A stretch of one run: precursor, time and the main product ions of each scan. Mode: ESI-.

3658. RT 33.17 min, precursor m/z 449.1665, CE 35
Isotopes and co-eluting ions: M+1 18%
405.1193	100
345.0992	27
289.2015	14
335.3280	8
433.0371	6
363.1653	3
271.2204	3

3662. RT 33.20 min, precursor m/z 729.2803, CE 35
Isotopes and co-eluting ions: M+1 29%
359.1678	100
685.1910	34
684.3495	19
622.5431	18
669.4322	15
624.1696	15
311.0685	12
648.5092	12
711.7000	11
710.6807	11
687.2328	10
360.1302	10
693.4087	10
296.0903	9
609.5618	9
528.5540	9
645.3785	9
566.2455	7
681.4719	7
499.0681	7
523.4417	7
447.5303	7
599.2211	7
321.2344	7
325.1008	6
435.4590	6
635.2357	6
367.2117	5
667.7776	5
341.3098	5
631.0624	5
636.1475	5
410.7566	4
613.1136	4
547.1718	4
560.1258	4

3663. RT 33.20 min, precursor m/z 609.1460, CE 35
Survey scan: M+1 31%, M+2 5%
284.1287	100
285.1369	80
299.1783	72
327.1388	40
309.2069	17
339.1602	16
357.0611	12
591.1402	10
241.1189	9
297.0551	9
565.3130	8
483.1833	7
351.0488	6
499.3641	6
283.2098	6
242.8983	5
271.2089	5
255.0951	5
211.1581	4
189.0324	4
217.0347	4
267.0735	4
311.1632	4
256.1374	4
230.8984	3
253.1268	3
447.2145	3
489.1613	3
191.0596	3
240.2063	2
201.0850	2
525.3680	2
573.2794	2
295.2493	2

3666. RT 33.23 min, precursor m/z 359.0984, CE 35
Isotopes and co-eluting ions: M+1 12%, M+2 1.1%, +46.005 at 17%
198.0939	100
197.0336	70
342.1922	5
182.0130	4
183.2063	4
298.1079	3

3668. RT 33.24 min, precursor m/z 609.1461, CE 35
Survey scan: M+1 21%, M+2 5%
284.0416	100
285.1659	78
299.0984	67
327.0631	33
357.1420	17
591.2143	13
339.1299	12
565.3441	11
309.1934	11
283.2028	10
483.2401	7
271.1545	6
351.0946	6
241.1269	5
297.0692	5
255.1170	5
240.0769	5
201.0827	4
489.1848	4
563.2249	4
257.1785	4
267.0645	3
295.2278	3
217.1952	3
190.8163	3
256.1537	3
447.0919	3
311.0087	3
281.0495	2
265.1477	2
189.1919	2
465.3082	2
564.4056	2
227.2427	2
573.2826	2

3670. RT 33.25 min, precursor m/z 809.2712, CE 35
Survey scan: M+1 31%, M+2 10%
449.3171	100
359.0700	65
765.3719	40
509.4557	22
761.4151	18
709.2726	17
311.1064	16
647.0796	14
700.4348	14
603.5208	12
609.8035	12
741.2268	10
792.5641	10
467.0599	10
773.2748	9
791.3926	9
762.8886	8
316.7659	5
462.9235	5
541.1727	5
559.1982	5
534.0531	5
793.8070	4
425.0802	4
641.2008	4
402.3094	3

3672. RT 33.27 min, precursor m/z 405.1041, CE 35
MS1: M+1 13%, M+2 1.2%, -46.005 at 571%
345.1251	100
363.1660	18
160.9508	6
387.1328	5
220.8977	4
241.1014	3
343.0865	2

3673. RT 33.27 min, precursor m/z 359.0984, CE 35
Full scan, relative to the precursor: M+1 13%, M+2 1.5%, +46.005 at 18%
198.1185	100
197.1017	68
182.9844	4
182.1902	2

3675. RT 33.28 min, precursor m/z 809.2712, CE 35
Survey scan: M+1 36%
449.2961	100
359.2694	93
765.2698	49
448.2968	47
791.5132	47
677.5646	44
741.3531	34
469.4806	31
403.1299	30
790.5118	25
447.0423	23
321.2073	21
782.4420	19
635.0916	17
775.4158	16
740.2040	15
656.9400	14
633.4434	13
731.4540	12
747.4655	12
729.3412	12
405.3585	11
646.6640	11
719.4998	11
472.3910	10
701.2501	9
777.4605	9

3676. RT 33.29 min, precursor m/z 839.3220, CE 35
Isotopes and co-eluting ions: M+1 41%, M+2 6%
479.3113	100
359.1909	52
795.4413	5

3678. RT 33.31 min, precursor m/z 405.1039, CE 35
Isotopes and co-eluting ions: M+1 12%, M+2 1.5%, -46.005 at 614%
345.2621	100
363.2173	15
359.2413	5
160.9980	4
241.1161	4
168.0326	3
327.1650	3
388.3542	2
153.1353	2

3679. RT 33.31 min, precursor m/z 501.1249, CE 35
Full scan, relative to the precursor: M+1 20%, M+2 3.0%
162.9788	100
337.2209	17
483.0117	14
325.1863	7
457.2487	5
439.0396	5
175.1146	3

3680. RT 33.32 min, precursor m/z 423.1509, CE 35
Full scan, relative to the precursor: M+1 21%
405.2695	100
363.2310	68
175.0167	49
335.2032	24
291.1811	20
173.1207	14
157.0050	12
305.1107	11
361.2487	7
148.9924	7
161.0023	7
190.9016	7
379.1539	6
337.1713	6
131.0599	6
387.2471	5
247.0687	5
214.9187	5
293.1544	4
259.3006	4
380.1597	4
343.2770	3
192.9120	3
404.2696	3
261.0906	3
232.9697	3
395.2898	3
301.2792	3
332.3118	2
178.8888	2
376.1225	2

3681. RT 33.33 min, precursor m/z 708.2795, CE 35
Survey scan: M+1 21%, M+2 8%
359.0818	100
360.2588	43
690.4026	6
689.1634	3
523.1016	2
198.1958	2
662.1509	2
671.5399	2

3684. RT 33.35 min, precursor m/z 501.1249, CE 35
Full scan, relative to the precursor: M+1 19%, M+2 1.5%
163.0581	100
337.0952	21
325.0775	13
483.2323	13
439.1885	4
175.0010	4
457.2288	2

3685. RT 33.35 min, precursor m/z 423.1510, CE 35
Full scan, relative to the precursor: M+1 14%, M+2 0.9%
405.2065	100
363.1216	54
175.0052	38
291.3353	22
173.0658	22
335.2271	19
161.0320	14
305.1819	14
157.0213	12
361.2411	12
362.1968	9
191.0509	8
148.9810	7
179.0061	7
130.9832	6
343.2067	6
247.0921	6
193.1447	6
261.2809	5
287.2645	4
337.1699	4
233.0223	3
214.8414	3
317.1443	3
347.1056	3
143.0041	3
289.3438	3
378.1064	3
138.9711	3
379.1578	3
251.0840	3
129.0476	2
387.2488	2
321.3423	2
259.2395	2
380.3000	2

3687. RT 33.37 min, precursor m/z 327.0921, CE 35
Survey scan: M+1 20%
309.1273	100
233.0829	77
161.0022	76
147.0328	34
100.9186	29
112.9338	29
165.1346	15
158.9412	14
119.0419	14
143.0321	10
99.0289	9
125.0486	6
148.9429	5
163.0367	4
130.9606	4
92.9843	4
235.2296	3
312.1096	3
283.2673	3
96.9707	2
234.0919	2
155.0158	2
103.0508	2

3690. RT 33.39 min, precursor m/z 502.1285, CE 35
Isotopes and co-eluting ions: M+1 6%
162.9766	100
164.0845	71
484.2945	32
338.1998	15
326.1255	14
440.0477	11
337.1695	10
458.1577	9
175.0232	6
325.2389	6
437.7172	3
308.3121	3
471.9135	3
175.9608	3
422.4913	3
224.8534	3
412.2275	3
403.8104	2

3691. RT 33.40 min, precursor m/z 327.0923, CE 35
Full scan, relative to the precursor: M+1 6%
309.1420	100
161.0390	83
233.0955	80
101.0223	35
113.0310	24
146.9951	23
159.0366	14
118.9728	12
164.9970	9
143.0974	9
283.0873	8
234.1794	4
124.9539	4
99.0432	3
162.1139	3
95.0434	3
219.0838	2
307.1251	2
235.1886	2
178.9543	2

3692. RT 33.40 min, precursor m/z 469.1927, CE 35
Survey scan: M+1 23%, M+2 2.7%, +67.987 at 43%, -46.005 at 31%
451.3058	100
423.2363	84
337.2781	71
293.1638	56
409.1131	54
297.1708	42
174.8924	28
351.3033	23
160.8829	17
156.9777	16
279.0215	13
433.1346	11
381.1295	11
307.1413	6
170.9406	6
407.3723	6
425.2544	5
363.1846	5
162.1409	5
408.4351	4
364.2737	4
296.2710	4
306.2015	4
352.0687	3
294.1697	3
384.9016	3
310.9352	3
159.1939	3
281.2708	3
206.0021	3
353.1967	2
138.0660	2
235.0409	2
219.0323	2
373.3181	2
432.4092	2

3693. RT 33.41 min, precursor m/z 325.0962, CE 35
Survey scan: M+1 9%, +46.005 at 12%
307.1456	100
160.9893	87
233.1753	76
101.0118	29
112.9403	29
281.1518	25
145.0121	24
159.0451	14
163.1489	13
280.0724	12
143.0583	10
237.2501	7
124.9309	7
118.9951	4
238.2860	4
268.2415	4
279.1660	3
310.1207	3
128.9124	3
265.1286	3
99.1018	3
209.2615	2
215.1372	2
97.0219	2

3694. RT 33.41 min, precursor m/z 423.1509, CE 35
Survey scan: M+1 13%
405.2077	100
363.0791	59
174.9535	41
173.0242	27
406.2778	25
156.9695	16
291.2342	15
335.1777	15
364.2570	13
160.9982	13
387.1961	10
214.9413	9
361.2713	8
130.9675	8
287.1332	6
178.9403	6
191.1082	6
174.0076	6
306.1649	6
305.2392	5
129.0735	5
143.0684	5
379.8841	4
193.0579	4
336.2539	4
149.0227	3
243.1286	3
345.2063	3
337.3147	3
247.0269	2
347.3782	2
124.9390	2
157.9746	2
175.9218	2

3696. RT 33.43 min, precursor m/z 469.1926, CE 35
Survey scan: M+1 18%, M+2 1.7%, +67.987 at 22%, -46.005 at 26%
423.3355	100
451.2989	100
337.3539	78
293.0566	57
297.2336	47
409.3168	46
174.8440	32
351.1197	31
161.0296	23
363.1664	13
389.2568	12
407.1148	11
433.2753	11
157.0177	9
353.3348	8
178.8716	6
142.9259	6
449.1325	5
425.3065	5
394.3896	5
169.1617	4
158.9911	4
388.2432	4
295.7874	4
393.6624	3
219.2701	3
441.2695	3
341.3547	3
189.0283	3
391.2792	3
239.1392	2
333.4128	2
191.0789	2

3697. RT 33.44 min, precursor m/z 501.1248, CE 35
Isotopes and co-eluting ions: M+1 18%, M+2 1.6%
162.9345	100
164.0943	53
337.1194	21
484.0799	21
338.1123	19
440.2533	9
326.1658	8
458.2901	8
174.9773	7
325.3043	5
225.2696	3
483.1398	3
439.3538	2
175.8008	2

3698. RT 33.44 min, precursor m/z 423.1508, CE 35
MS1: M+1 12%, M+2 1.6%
405.1344	100
363.1007	60
174.9554	46
173.0380	23
406.1194	19
156.9983	17
291.1858	15
361.2650	10
215.0157	10
335.1758	8
191.0839	8
305.1558	8
160.9727	8
364.2288	8
130.8764	7
387.2553	7
193.0856	6
143.0954	5
179.0423	4
129.0181	4
247.0507	4
287.0969	3
337.1920	3
343.1939	3
148.9584	3
235.1459	2
176.1351	2

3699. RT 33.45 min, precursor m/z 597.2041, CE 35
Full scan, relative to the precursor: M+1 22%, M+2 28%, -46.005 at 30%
551.1567	100
553.2104	44
579.2616	3
479.3176	3

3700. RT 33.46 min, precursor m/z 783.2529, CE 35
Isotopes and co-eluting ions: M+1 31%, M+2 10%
359.1448	100
423.2267	66
735.3096	20
765.0862	12
475.3260	10
327.3150	9
737.5198	7
413.1841	7
609.0154	7
696.3204	7
736.6960	7
753.3041	7
739.1741	6
371.1572	6
621.3216	6
419.3154	4
723.3128	4
606.3969	4
469.4108	4
510.0068	4
491.2944	3
473.3634	3
720.2559	3
277.1115	3
561.2623	3
695.1458	3
238.9628	2
386.9685	2
278.8625	2

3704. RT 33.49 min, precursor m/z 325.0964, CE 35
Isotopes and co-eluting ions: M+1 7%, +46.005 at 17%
233.1155	100
307.1416	94
161.0573	88
100.9835	48
113.0548	41
144.9391	38
279.0991	17
158.8434	14
281.1057	11
163.0617	11
119.0083	9
310.1116	7
280.1655	7
142.9676	6
99.0294	5
282.2401	5
267.7446	5
188.9935	4
237.1055	3
235.2643	3
121.1610	3
210.2491	3
117.9962	2
196.0880	2
191.1251	2

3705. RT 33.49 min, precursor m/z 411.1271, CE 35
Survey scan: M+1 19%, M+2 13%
279.1505	100
362.3069	28
143.9825	23
341.1880	23
160.9150	19
232.8885	13
375.2621	10
117.9868	8
363.0372	7
327.3457	7
393.3254	7
237.1806	4
392.1974	4
126.9317	4
166.1118	4
148.8805	3
258.2875	3
238.0025	3
125.1526	3
205.0553	3
278.2029	3
323.3372	3
331.8423	2
367.3287	2

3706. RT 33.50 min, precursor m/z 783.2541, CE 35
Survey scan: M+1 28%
359.2405	100
423.3577	39
561.5502	30
765.1526	28
739.4058	14
723.4291	13
663.3610	12
445.2108	11
722.5801	11
696.3027	10
238.9058	10
584.2156	9
735.5903	9
633.0685	9
716.7111	9
502.3533	8
621.1096	8
661.3382	7
471.2211	7
455.0674	6
650.4609	6
347.1600	6
637.1830	6
668.5884	6
327.1634	5
361.3329	5
531.4649	5
351.3009	5
513.3052	4
644.3768	4
427.3882	4
501.3362	4
349.7421	4
652.7767	3
693.2904	3
511.2122	3

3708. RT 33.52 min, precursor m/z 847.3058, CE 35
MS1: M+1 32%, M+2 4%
423.2306	100
757.1170	8
829.3790	8
410.7998	7
526.2914	6
345.0627	6
811.5403	6
803.4588	4
639.2719	4
543.2504	3
678.0358	3

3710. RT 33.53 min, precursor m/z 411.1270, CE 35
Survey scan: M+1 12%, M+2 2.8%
279.1701	100
160.9679	18
365.0248	14
362.3545	11
392.0479	8
144.0869	6
351.2791	6
402.3237	6
118.1385	5
341.2225	4
285.0073	4
230.2374	4
248.2272	3
393.2319	3
293.2269	3
238.2774	3
295.1478	3
367.1346	2
375.3042	2
357.0426	2

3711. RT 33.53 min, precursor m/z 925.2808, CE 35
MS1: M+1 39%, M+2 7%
549.2136	100
881.0955	99
479.2821	93
903.0748	89
807.1506	81
365.7383	68
539.4586	63
542.3591	51
763.3129	45
583.0871	37
832.9925	34
501.4286	26

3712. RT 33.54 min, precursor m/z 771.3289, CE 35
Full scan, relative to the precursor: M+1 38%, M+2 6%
359.0394	100
423.2491	100
727.2452	95
748.0596	70
753.1295	55
711.3482	45
425.2216	28
505.6566	27
604.5716	27
710.0988	25
592.9648	24
501.1087	23
589.3240	23
674.2951	23
523.3145	21
739.1501	18
285.1068	18
445.2645	17
495.3903	17
411.3839	16
520.3011	16
605.9636	14
684.4367	14
627.3264	13
655.0158	13
323.2280	12
405.0627	12
538.1896	11
577.1348	11
308.1524	10
718.2634	10
619.1585	9
726.1187	9
590.9875	9
735.0706	9
647.4920	8

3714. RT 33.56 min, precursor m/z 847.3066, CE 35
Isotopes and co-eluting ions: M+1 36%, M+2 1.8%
423.2375	100
829.4318	7
828.4544	5
337.1805	3
449.3474	3
651.9753	2
530.0918	2
815.6708	2
513.0563	2

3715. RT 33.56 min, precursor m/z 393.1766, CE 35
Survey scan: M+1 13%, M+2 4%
347.0826	100
375.2642	70
348.0585	61
378.2329	30
335.3408	30
345.1650	26
263.8670	18
357.1700	17
312.9231	15
259.1349	14
231.2189	13
330.2462	12
331.2567	12
143.1213	8
322.1460	8
160.0525	8
333.2010	8
376.3138	7
273.0565	6
332.2045	6
237.2719	5
300.3502	5
158.9470	5
130.9730	5
119.0359	5

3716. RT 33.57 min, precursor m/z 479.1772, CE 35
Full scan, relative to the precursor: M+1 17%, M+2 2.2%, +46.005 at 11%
193.0226	100
337.0985	63
363.1642	50
235.1464	42
347.1895	27
419.2535	25
461.1677	24
175.0177	13
293.1864	9
148.8616	9
355.1989	8
191.0841	8
317.0513	7
433.2551	6
173.0816	6
233.1574	5
157.0355	5
161.0633	5
216.9274	3
178.9066	3
163.0585	3
221.1454	2
251.0457	2

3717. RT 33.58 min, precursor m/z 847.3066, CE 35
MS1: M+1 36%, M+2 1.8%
424.3127	100
423.2479	47
632.5169	11
624.5899	7
776.2632	7
786.2624	6
445.2318	5
672.4404	5
696.2773	5
503.3584	5
435.3908	4
804.5475	4
539.4452	3
718.6090	3
386.1308	3
725.2691	3
830.4402	3
343.0046	3

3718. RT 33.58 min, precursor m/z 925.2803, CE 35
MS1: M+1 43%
423.3006	100
907.3724	67
479.4406	65
564.4001	52
845.2182	29
757.3261	24
475.1663	20
839.1302	19
343.3295	16
597.3918	14
889.2029	12

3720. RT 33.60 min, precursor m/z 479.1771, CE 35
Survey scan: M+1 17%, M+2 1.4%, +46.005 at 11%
193.0388	100
337.1188	56
235.0090	55
363.1631	40
347.1222	26
419.3420	22
461.3280	18
175.0111	16
161.0329	9
355.0915	9
190.9830	8
173.1115	7
317.1705	5
233.1605	5
433.3647	4
293.0948	4
149.0946	4
220.9737	3
216.9842	3
443.2268	3
435.0276	2
275.1907	2
215.1582	2

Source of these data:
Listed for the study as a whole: Petroselinum crispum, blank sample
Instrument: LTQ-FT (Thermo Fisher Scientific)
Sample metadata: treatment: greenhouse grown, 34S labeled; cultivar: Paramount; tissue: shoot; organism: Petroselinum crispum
Project: LC-MS analysis of parsley
